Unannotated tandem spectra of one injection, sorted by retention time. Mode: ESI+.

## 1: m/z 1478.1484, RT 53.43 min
718.6251	49
719.5805	24
734.6229	100
735.6147	62
742.6051	64
743.6096	72
744.6285	86
748.5938	22
758.6287	26
760.5781	19

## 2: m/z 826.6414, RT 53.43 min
462.3149	36
490.3973	17
520.1766	43
570.2878	15
766.2612	14
767.6621	100
791.2434	46

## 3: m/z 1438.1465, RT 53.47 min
718.6149	82
719.6006	100
720.5786	25
732.6338	14
733.6191	15
734.6166	4
901.6401	5
902.6619	10
1378.0232	4

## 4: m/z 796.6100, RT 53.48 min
183.9856	100
184.9985	26
185.9841	11
753.5853	14

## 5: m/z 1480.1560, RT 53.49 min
718.6076	79
719.6617	98
720.7051	30
734.6405	56
735.6261	57
744.6558	82
745.6591	100
746.6486	38
760.6664	55
761.6227	75

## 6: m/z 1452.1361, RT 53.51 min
718.6159	100
732.6149	12
734.6573	65
748.6180	12
901.6715	5
917.6707	8
1393.1671	5

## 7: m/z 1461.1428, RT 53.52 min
718.6314	100
719.6437	30
720.7124	8
732.7090	19
742.7163	13
743.6564	23
744.6813	91
758.6464	14
901.7134	7
927.7651	8

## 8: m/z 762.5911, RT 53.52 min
184.0079	100
185.0140	29
186.0365	10

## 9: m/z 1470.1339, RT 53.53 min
734.6742	90
735.6398	100
736.6486	22
748.6460	12
749.6582	17
917.6664	5
918.7035	7

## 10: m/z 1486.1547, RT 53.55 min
718.5990	84
732.6261	10
742.6191	14
743.6404	5
744.6324	20
768.6384	100
782.7487	16
901.6761	5
951.7100	7
1427.2302	8

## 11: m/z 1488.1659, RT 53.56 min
718.6378	80
719.6080	78
720.6653	18
733.6683	15
744.6319	80
745.6110	25
768.6340	75
769.6228	100
770.7135	23
783.6901	18

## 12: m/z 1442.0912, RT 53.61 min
707.3960	100
708.6528	38
720.7305	12
721.8856	22
734.6837	51
735.5786	24
736.6886	16
749.7686	18
750.5969	9
919.6788	13

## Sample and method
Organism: Homo sapiens
Acquired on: LTQ Orbitrap Velos
Preparation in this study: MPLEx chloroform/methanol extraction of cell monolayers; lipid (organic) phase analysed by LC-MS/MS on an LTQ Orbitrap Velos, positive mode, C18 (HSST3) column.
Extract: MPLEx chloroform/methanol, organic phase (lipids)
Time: 48 h
Strain: Calu-3
Treatment: mock infection
Method: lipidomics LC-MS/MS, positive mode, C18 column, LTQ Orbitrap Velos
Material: cultured lung cells, lipid extract
Dataset: Human Calu-3 cell lipidome response to H1N1
Keywords: omics, lipidomics, H7N9
